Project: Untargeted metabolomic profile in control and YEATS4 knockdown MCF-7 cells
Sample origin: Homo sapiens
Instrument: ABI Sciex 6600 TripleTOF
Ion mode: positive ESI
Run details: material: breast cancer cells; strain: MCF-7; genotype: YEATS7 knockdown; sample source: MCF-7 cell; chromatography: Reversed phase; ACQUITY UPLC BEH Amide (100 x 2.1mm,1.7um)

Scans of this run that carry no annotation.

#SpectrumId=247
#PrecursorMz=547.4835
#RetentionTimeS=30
       Mass  I(rel) (%)
=======================
   530.4537         100

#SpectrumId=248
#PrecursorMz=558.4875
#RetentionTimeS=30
       Mass  I(rel) (%)
=======================
   292.2175           3
   530.4505         100
   558.4860          52

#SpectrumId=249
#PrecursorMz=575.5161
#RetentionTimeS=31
       Mass  I(rel) (%)
=======================
   558.4893         100

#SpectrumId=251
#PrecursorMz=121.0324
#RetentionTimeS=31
       Mass  I(rel) (%)
=======================
    41.0397          11
    43.0572          38
    45.0391          11
    45.9615          11
    49.9668          11
    53.0283          11
    53.9823          11
    54.9802          12
    57.0533          11
    57.9067          11
    59.0405          11
    64.9319          11
    65.0429         100
    66.0932          11
    68.9688          11
    74.0449          11
    77.0423          12
    78.9874          12
    79.9143          11
    81.0490          11
    91.0545          12
   121.0349          12

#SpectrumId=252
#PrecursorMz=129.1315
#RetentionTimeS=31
       Mass  I(rel) (%)
=======================
    41.0397         100
    43.0185         100
    44.0123          86
    44.9986          86
    47.0666          86
    52.9301          86
    55.0552         100
    55.9010          86
    56.0535          86
    58.9962          86
    63.0455          86
    65.0418          86
    65.9151          86
    67.0691          86
    69.0704         100
    70.9340          86
    73.0421          86
    76.0206          86
    76.9978          86
    83.0655         100
   118.1197         100
   125.8786         100

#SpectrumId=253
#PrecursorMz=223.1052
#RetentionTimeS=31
       Mass  I(rel) (%)
=======================
    45.0335           5
    59.0523           5
    65.0372           5
    69.0715          11
    71.0512           5
    71.9520          11
    77.0423           5
    77.9901           5
    80.0400           5
    87.0482          11
    89.0593           5
    93.0392           5
    95.0919           5
   105.0393          11
   112.0578          11
   117.0727          11
   119.0900          11
   121.0318          16
   145.0737          11
   149.0275         100
   195.1261          11
   207.0402          16

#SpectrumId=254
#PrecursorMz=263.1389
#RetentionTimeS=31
       Mass  I(rel) (%)
=======================
    55.0594          33
    57.0384          33
    61.0277          67
    69.0341         100
    73.0686          33
    81.0705          67
    82.0275          33
    83.0527          67
    85.0316          67
    91.0518          33
    95.0234          33
    97.0687          33
   107.8697          33
   113.9897          33
   129.0582          33
   135.1164          33
   145.1093          33
   147.1138          33
   149.0309         100
   161.1040          33
   170.0731          33
   192.9551          33

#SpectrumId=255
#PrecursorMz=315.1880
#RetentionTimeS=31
       Mass  I(rel) (%)
=======================
    57.0724           7
    67.0553           4
    71.0880           4
    79.0611           7
    86.0585           4
    91.0572          66
    95.0837           4
    97.0756           4
   103.0254           4
   105.0364          10
   107.0902           4
   115.0545          10
   117.0742         100
   121.1092           4
   136.0655           4
   137.1069           4
   140.9696           4
   145.1042           4
   149.0669           4
   170.0603           4
   194.1144           7
   195.1261           7

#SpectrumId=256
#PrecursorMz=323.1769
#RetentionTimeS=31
       Mass  I(rel) (%)
=======================
    43.0194          20
    53.0703          20
    55.0521          20
    57.0702          40
    59.0513          40
    79.0611          40
    81.0743          20
    81.9664          20
    83.0476          40
    85.0679          20
    91.0585          40
    93.0758          20
    95.0864          60
    97.1074          20
   101.0648          20
   105.0364          20
   107.0524          20
   109.1037          40
   163.1152          80
   189.1710          40
   193.0742          40
   323.1784         100

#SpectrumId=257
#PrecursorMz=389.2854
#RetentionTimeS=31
       Mass  I(rel) (%)
=======================
    41.0388           3
    55.0573           3
    57.0702           4
    69.0715          36
    71.0868           6
   111.1225           3
   149.0275         100
   167.0370           6

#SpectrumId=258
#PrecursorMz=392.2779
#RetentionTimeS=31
       Mass  I(rel) (%)
=======================
    57.0713          43
   149.0275           9
   150.0293           4
   207.1231          18
   224.1497           9
   290.1984           4
   308.2122         100
   374.2568          29

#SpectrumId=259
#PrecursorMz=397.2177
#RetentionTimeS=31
       Mass  I(rel) (%)
=======================
    57.0734          10
    67.0553           5
    81.0705           5
    83.0899           5
    97.1019           5
   107.0902           5
   109.1066           5
   119.0900          17
   123.1203           5
   135.0903           5
   149.0257          10
   150.0345           5
   184.1386           5
   207.1191          14
   224.1476          10
   290.1913           8
   295.2092          30
   308.2097         100
   325.2230          21
   374.2568          41
   380.2812          66
   392.2740          10

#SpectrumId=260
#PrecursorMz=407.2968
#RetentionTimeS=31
       Mass  I(rel) (%)
=======================
    57.0713           5
    69.0715          18
    71.0868          12
   111.1196          10
   129.1301           3
   149.0275         100
   167.0407           5
   390.2919           8

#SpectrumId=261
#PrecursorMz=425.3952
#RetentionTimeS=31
       Mass  I(rel) (%)
=======================
    57.0702          14
    69.0704          18
    71.0856          18
    81.0731           7
    83.0860           7
    85.0653           7
    95.0891          11
   107.0960           7
   109.1037          14
   111.1181          18
   121.1030           7
   123.1234           7
   125.1354           7
   129.1333          11
   135.1229          11
   137.1414           7
   149.0275         100
   150.0328          18
   167.0443          11
   390.2946          22
   408.2576          11
   425.3890          11

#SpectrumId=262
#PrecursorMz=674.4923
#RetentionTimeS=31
       Mass  I(rel) (%)
=======================
   150.0328          17
   169.8514           9
   175.9177           9
   208.7748           9
   255.7374           9
   267.1279          26
   275.7783           9
   279.2385           9
   282.7179           9
   299.1169           9
   314.0002           9
   323.2087          43
   341.2769           9
   379.2679           9
   415.1899          43
   433.2014          65
   471.2652          43
   489.2787         100
   527.3160          66
   545.3332          59
   583.3782          17
   601.2764          17

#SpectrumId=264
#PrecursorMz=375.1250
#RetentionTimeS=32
       Mass  I(rel) (%)
=======================
    41.0415           3
    57.0713          60
   175.0890           3
   190.1268           5
   206.1349           4
   207.1491          23
   208.1293           3
   234.1325           9
   248.1550           3
   249.1544           3
   259.1509           5
   274.1815           4
   275.1830           4
   290.1908           3
   291.2068         100
   292.1933           3
   318.1974           8
   332.2475           8

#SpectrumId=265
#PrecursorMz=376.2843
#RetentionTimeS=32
       Mass  I(rel) (%)
=======================
    57.0723          25
   126.0598           2
   209.1361          30
   210.1209           2
   218.1368           6
   219.1197           2
   275.1877          13
   292.2149          53
   293.1983          65
   302.1990         100
   358.2648          13

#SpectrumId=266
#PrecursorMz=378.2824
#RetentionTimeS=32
       Mass  I(rel) (%)
=======================
    57.0713           4
   209.1361           5
   275.1853           2
   292.2149          12
   293.1983          13
   294.2195           3
   295.2039           3
   302.2014          23
   303.2015           2
   304.2056           6
   358.2648           3
   376.2735         100
   378.2826          98

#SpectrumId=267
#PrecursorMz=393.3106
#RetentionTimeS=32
       Mass  I(rel) (%)
=======================
    57.0713           6
   209.1361          11
   275.1900           4
   292.2149          18
   293.1983          35
   302.2014          47
   358.2648          11
   375.1240           5
   376.2735         100
   377.2665           6
   377.4521           2

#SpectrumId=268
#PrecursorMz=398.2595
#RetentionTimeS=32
       Mass  I(rel) (%)
=======================
   292.2125           3
   293.1983           5
   302.2014           7
   376.2735         100
   398.2581          61

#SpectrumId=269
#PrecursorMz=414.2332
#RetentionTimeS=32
       Mass  I(rel) (%)
=======================
   398.2581         100
   414.2304          84

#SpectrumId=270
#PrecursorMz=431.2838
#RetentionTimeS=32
       Mass  I(rel) (%)
=======================
    57.0723          21
    85.0691           2
   222.1340           8
   246.1356           4
   289.1933         100
   306.1943          31
   307.2034          49
   330.1885           2
   334.2049           2
   347.2136           2
   373.2509           9
   376.2790           2
   388.2671           2
   391.2636          34
   414.2304          42
   431.2839           2

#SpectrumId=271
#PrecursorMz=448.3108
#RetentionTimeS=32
       Mass  I(rel) (%)
=======================
    57.0702           9
   222.1319           3
   289.1886          53
   306.1894          10
   307.2010          21
   330.1988           3
   347.2241           2
   373.2455           5
   376.2790          12
   391.2608         100
   431.2839          18

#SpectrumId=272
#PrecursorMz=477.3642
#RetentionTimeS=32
       Mass  I(rel) (%)
=======================
    43.0203           2
    60.0457         100
   101.0704           3
   102.0945          68
   289.1957          10
   306.1894           2
   307.2083           6
   373.2482           2
   376.2762          20
   391.2636          31
   431.2839           4

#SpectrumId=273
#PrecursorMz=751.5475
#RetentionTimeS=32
       Mass  I(rel) (%)
=======================
   376.2762         100

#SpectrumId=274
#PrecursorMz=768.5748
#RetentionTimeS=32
       Mass  I(rel) (%)
=======================
   376.2762         100
   393.3011          34

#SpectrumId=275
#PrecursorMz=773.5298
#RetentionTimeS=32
       Mass  I(rel) (%)
=======================
   376.2735          50
   393.3011          18
   398.2581         100

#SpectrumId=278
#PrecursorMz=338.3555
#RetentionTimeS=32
       Mass  I(rel) (%)
=======================
    43.0553          13
    55.0552          34
    57.0702          44
    67.0564          20
    69.0715         100
    71.0867          37
    81.0705          30
    83.0872          73
    85.1015          18
    93.0730          18
    95.0877          35
    97.1032          60
   100.0767          27
   107.0886          21
   109.1065          24
   111.1195          20
   114.0916          20
   121.1044          34
   123.1217          16
   125.0991          14
   135.1211          25
   149.1371          14

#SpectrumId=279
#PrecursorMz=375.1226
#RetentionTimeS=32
       Mass  I(rel) (%)
=======================
    55.0552           3
    57.0723          64
    58.0672           2
    67.0564           2
    69.0691           7
    83.0859           4
    95.0877           4
    97.1032           9
   107.0886           4
   111.1195           3
   114.0961           4
   135.1244           5
   149.1371           3
   190.1151           3
   206.1370           4
   207.1430          21
   234.1347           7
   259.1577           4
   274.1768           3
   291.2044         100
   318.1924           9
   332.2526           3

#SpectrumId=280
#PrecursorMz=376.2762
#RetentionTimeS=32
       Mass  I(rel) (%)
=======================
    57.0723          24
   209.1361          29
   218.1368           5
   219.1218           2
   275.1877          11
   292.2149          51
   293.1983          62
   302.1990         100
   358.2648          13

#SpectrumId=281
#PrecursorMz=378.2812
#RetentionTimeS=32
       Mass  I(rel) (%)
=======================
    57.0723           4
   209.1361           4
   275.1877           2
   292.2173          13
   293.1983          15
   294.2195           2
   295.2039           3
   302.2014          26
   304.2032           5
   358.2648           4
   376.2762         100
   378.2826          82

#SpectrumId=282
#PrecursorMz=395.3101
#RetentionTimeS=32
       Mass  I(rel) (%)
=======================
   378.2799         100

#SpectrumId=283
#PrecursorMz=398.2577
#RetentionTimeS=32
       Mass  I(rel) (%)
=======================
   378.2799          43
   398.2610         100

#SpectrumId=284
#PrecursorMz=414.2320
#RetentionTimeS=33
       Mass  I(rel) (%)
=======================
    45.0344           3
    71.0891           3
    89.0619           5
   121.0688           4
   271.1669           3
   398.2581         100
   414.2333          60

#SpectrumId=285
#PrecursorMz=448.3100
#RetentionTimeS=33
       Mass  I(rel) (%)
=======================
    57.0702          11
   222.1298           3
   246.1400           3
   278.1729           2
   289.1909          50
   306.1894          12
   307.1985          16
   324.1994           3
   330.1937           3
   347.2162           3
   373.2509           5
   376.2708          16
   391.2608         100
   414.2333          21
   431.2810          23

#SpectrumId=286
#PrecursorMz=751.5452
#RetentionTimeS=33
       Mass  I(rel) (%)
=======================
   376.2762         100

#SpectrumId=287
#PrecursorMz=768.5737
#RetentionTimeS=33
       Mass  I(rel) (%)
=======================
   376.2735         100
   393.3011          38

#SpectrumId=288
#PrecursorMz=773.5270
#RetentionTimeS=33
       Mass  I(rel) (%)
=======================
   376.2735          53
   393.3011          18
   398.2581         100

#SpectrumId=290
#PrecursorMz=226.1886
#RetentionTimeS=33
       Mass  I(rel) (%)
=======================
    41.0397          11
    55.0573          50
    57.0373           9
    65.0395          11
    67.0576          98
    69.0704          30
    71.0524           9
    77.0410           9
    79.0573          97
    81.0731         100
    83.0873          18
    91.0585          36
    93.0704          61
    95.0878          92
    97.0673          20
   105.0768          19
   107.0887          77
   119.0915          20
   121.1076          18
   131.0906          52
   145.1042          14
   163.1511          11

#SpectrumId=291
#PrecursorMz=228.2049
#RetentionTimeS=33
       Mass  I(rel) (%)
=======================
    41.0397           9
    43.0554           4
    44.0132           3
    55.0542          44
    57.0703           8
    67.0565          75
    69.0704          21
    79.0561          12
    81.0718          66
    83.0873          28
    85.0666           6
    91.0598           5
    93.0731          15
    95.0878         100
    97.1019           5
   105.0753           4
   107.0873           5
   109.1051          31
   111.0840           3
   119.0900           5
   121.1091           3
   123.1187           6

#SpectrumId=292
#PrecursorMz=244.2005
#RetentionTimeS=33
       Mass  I(rel) (%)
=======================
    43.0535          20
    44.0132          15
    55.0542          96
    57.0713          25
    67.0553          54
    69.0727         100
    71.0868          20
    79.0548          32
    81.0718          83
    83.0873          80
    86.0611          20
    91.0531          20
    93.0731          20
    95.0864          54
    97.1019          55
   107.0902          46
   109.1080          20
   111.1196          15
   121.1045          44
   133.1031          25
   163.1546          20
   180.1819          20

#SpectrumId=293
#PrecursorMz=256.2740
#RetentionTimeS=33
       Mass  I(rel) (%)
=======================
    41.0406          10
    43.0554          32
    55.0552           5
    57.0713          38
    69.0704           7
    71.0868          14
    74.0630          15
    81.0718           2
    83.0860           8
    85.1029           6
    86.0637           3
    88.0793          52
    95.0878           2
    97.1033           3
   100.0782           5
   102.0946          30
   116.1091           8
   130.1253           6
   144.1408           3
   158.1582           2
   172.1762           2
   256.2724         100

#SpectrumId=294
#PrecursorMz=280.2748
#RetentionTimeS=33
       Mass  I(rel) (%)
=======================
    55.0542          43
    57.0713          24
    67.0565          66
    69.0704          81
    79.0548          15
    81.0718         100
    83.0873          66
    93.0717          20
    95.0878          79
    97.1033          26
   100.0811          17
   105.0739          17
   107.0873          18
   109.1036          52
   114.0947          14
   119.0869          18
   121.1045          15
   123.1187          18
   133.1064          15
   147.1206          20
   150.0310          15
   256.2724          16

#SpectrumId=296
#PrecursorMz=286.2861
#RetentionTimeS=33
       Mass  I(rel) (%)
=======================
    41.0379          11
    55.0552          19
    57.0713          42
    67.0576          15
    69.0727          38
    71.0880          51
    81.0718          15
    83.0899          95
    85.1055          19
    86.0624         100
    95.0864          27
    97.1046          35
   100.0797          37
   107.0902          15
   109.1051          15
   111.0825          32
   114.0947          19
   121.1060          15
   125.1008          15
   135.1213          30
   268.2729          70
   286.2900          15

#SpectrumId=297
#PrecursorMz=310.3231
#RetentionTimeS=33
       Mass  I(rel) (%)
=======================
    43.0563          23
    55.0552          17
    57.0713          65
    67.0565          29
    69.0715          89
    71.0856          52
    81.0718          56
    83.0886         100
    85.1029          17
    86.0598          29
    95.0905          23
    97.1033          64
   100.0797          46
   107.0873          23
   109.1080          23
   111.0840          17
   114.0947          29
   121.1045          29
   123.1218          17
   125.0992          23
   135.1213          23
   139.1201          29

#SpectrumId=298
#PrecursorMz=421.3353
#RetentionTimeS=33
       Mass  I(rel) (%)
=======================
    46.0664           3
   376.2739         100

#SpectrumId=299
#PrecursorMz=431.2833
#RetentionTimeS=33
       Mass  I(rel) (%)
=======================
    57.0703          11
    81.0718           4
    95.0878           4
   123.1187           4
   205.1275           4
   222.1280           7
   269.1990           4
   289.1936         100
   306.1897          32
   307.1964          35
   321.1930           4
   339.2857           4
   373.2431          11
   376.2766          68
   391.2612          41
   413.3275           4

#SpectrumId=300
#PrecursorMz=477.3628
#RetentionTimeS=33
       Mass  I(rel) (%)
=======================
    43.0194           5
    60.0457         100
   102.0931          79
   289.1865           4
   376.2739          33

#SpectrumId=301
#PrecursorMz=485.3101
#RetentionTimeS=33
       Mass  I(rel) (%)
=======================
    91.0571          12
   102.0931           2
   133.1048         100
   376.2766           3

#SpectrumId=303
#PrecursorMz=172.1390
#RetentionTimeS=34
       Mass  I(rel) (%)
=======================
    41.0415           4
    43.0563           5
    55.0573          17
    57.0352           5
    67.0565         100
    69.0727           5
    79.0548           3
    81.0731          18
    83.0899           7
    91.0558           4
    93.0717           2
    95.0864           8
   109.1036          16

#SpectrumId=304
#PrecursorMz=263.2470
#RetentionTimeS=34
       Mass  I(rel) (%)
=======================
    43.0047          12
    53.0416          12
    55.0573          23
    57.0363          23
    59.0513          23
    67.0542         100
    79.0586          23
    81.0718          58
    83.0911          23
    85.0303          12
    91.0558          23
    93.0690          23
    95.0850          58
    97.0659          12
   104.0464          12
   105.0782          12
   107.0931          35
   109.1036          47
   119.0547          23
   136.0671          23
   219.1033          23
   235.0993          35

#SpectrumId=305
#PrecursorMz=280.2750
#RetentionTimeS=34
       Mass  I(rel) (%)
=======================
    55.0552          63
    57.0713          23
    67.0553          58
    69.0715          65
    81.0718         100
    83.0860          57
    86.0637          11
    91.0571          11
    93.0717          36
    95.0864          82
    97.1033          36
   100.0782          17
   105.0739          18
   107.0873          24
   109.1022          48
   114.0947          13
   119.0900          15
   123.1187          21
   133.1080          20
   137.1381          14
   149.0240          28
   150.0310          33

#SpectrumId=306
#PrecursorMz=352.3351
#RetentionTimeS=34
       Mass  I(rel) (%)
=======================
    55.0563          15
    57.0713          19
    62.0607          22
    67.0553          53
    69.0704          65
    79.0573          11
    81.0718         100
    83.0886          45
    93.0744          24
    95.0864          87
    97.1046          28
    99.0867          11
   100.0782          11
   105.0724          11
   107.0946          11
   109.1036          69
   119.0900          11
   121.1076          11
   123.1187          21
   135.1196          27
   194.1183          19
   335.3083          15

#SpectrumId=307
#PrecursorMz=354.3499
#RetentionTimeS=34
       Mass  I(rel) (%)
=======================
    57.0713          30
    59.0524          20
    62.0629          40
    69.0727          40
    71.0892          20
    81.0705          40
    83.0873          50
    87.0482          20
    93.0731          20
    95.0864          50
    97.1074          30
   100.0797          20
   105.0739          20
   107.0916          30
   109.1051          30
   111.1181          20
   114.0992          20
   119.0823          20
   135.1196          20
   147.1189          20
   197.0665          40
   261.0279         100

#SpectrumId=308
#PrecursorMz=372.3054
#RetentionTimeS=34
       Mass  I(rel) (%)
=======================
    44.0524          33
    62.0618         100
    67.0542          47
    79.0548          18
    81.0705          22
    91.0558          27
    93.0704          27
    95.0878          22
   105.0739          31
   107.0887          20
   117.0742          14
   119.0869          21
   121.1029          18
   129.0710          13
   131.0890          29
   133.1048          16
   145.1059           9
   147.1172           9
   157.1013          19
   159.1229          10
   171.1285          17
   261.0301           9

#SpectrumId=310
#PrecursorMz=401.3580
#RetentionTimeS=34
       Mass  I(rel) (%)
=======================
    69.0715           4
    71.0880           4
    81.0705           9
    83.0860           4
    95.0891          12
    97.1019           5
   105.0724         100
   109.1066           7
   111.1166           5
   119.0869           8
   123.1203           4
   149.1372           5
   157.1048           4
   159.1229           5
   175.1170          15
   177.1313           8
   219.2198           4
   253.2039           4
   315.2838           4
   365.3356          12
   383.3429          48
   401.3553          48

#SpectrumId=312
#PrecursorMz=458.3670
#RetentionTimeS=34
       Mass  I(rel) (%)
=======================
    45.0335          25
    57.0703          14
    71.0868          38
    85.1029          25
    87.0482           4
    89.0606         100
   119.0915          43
   121.0689          63
   127.1494           5
   133.0885          91
   147.0848          10
   165.0955          64
   177.1164          14
   191.1087           4
   209.1241          29
   227.1367           8
   247.2130          35
   271.1626           9
   291.2454          36
   315.1940          90
   335.2723           4
   441.3385          13

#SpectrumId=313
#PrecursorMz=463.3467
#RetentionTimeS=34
       Mass  I(rel) (%)
=======================
    45.0354           2
    57.0713           2
    60.0457          25
    71.0868           2
    85.1029           2
    87.0614           2
    88.0793         100
    89.0620           5
   103.0082           2
   119.0900           2
   121.0643           4
   133.0869           6
   147.0882           2
   163.1528           2
   165.0919           5
   167.0751           2
   209.1261           3
   247.2130           3
   291.2382          11
   315.1965          10
   342.0327           3
   376.2684          28

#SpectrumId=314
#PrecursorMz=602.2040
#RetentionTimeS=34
       Mass  I(rel) (%)
=======================
    45.0344          39
    60.0468           8
    88.0819          13
    89.0646          54
   133.0918          78
   138.0101           4
   149.9346           8
   151.1295           4
   161.1093           4
   171.0421           4
   175.0017           4
   177.1201          13
   208.1883           4
   217.1315           4
   227.1855           8
   376.2711          25
   391.0500          74
   435.0781          72
   459.3121           8
   463.3206          13
   479.1044          37
   585.1849         100

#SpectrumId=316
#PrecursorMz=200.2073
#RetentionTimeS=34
       Mass  I(rel) (%)
=======================
    41.0406          35
    42.9273           5
    43.0572          69
    44.0133           5
    55.0573          10
    57.0714         100
    67.0542           8
    69.0727          22
    71.0904          13
    74.0630          53
    79.0574           5
    81.0744           8
    83.0899           8
    84.0805           8
    85.0705           5
    88.0793          63
    91.0572           5
    95.0878          10
   100.0769           8
   102.0960          32
   116.1076          10
   200.2060          43
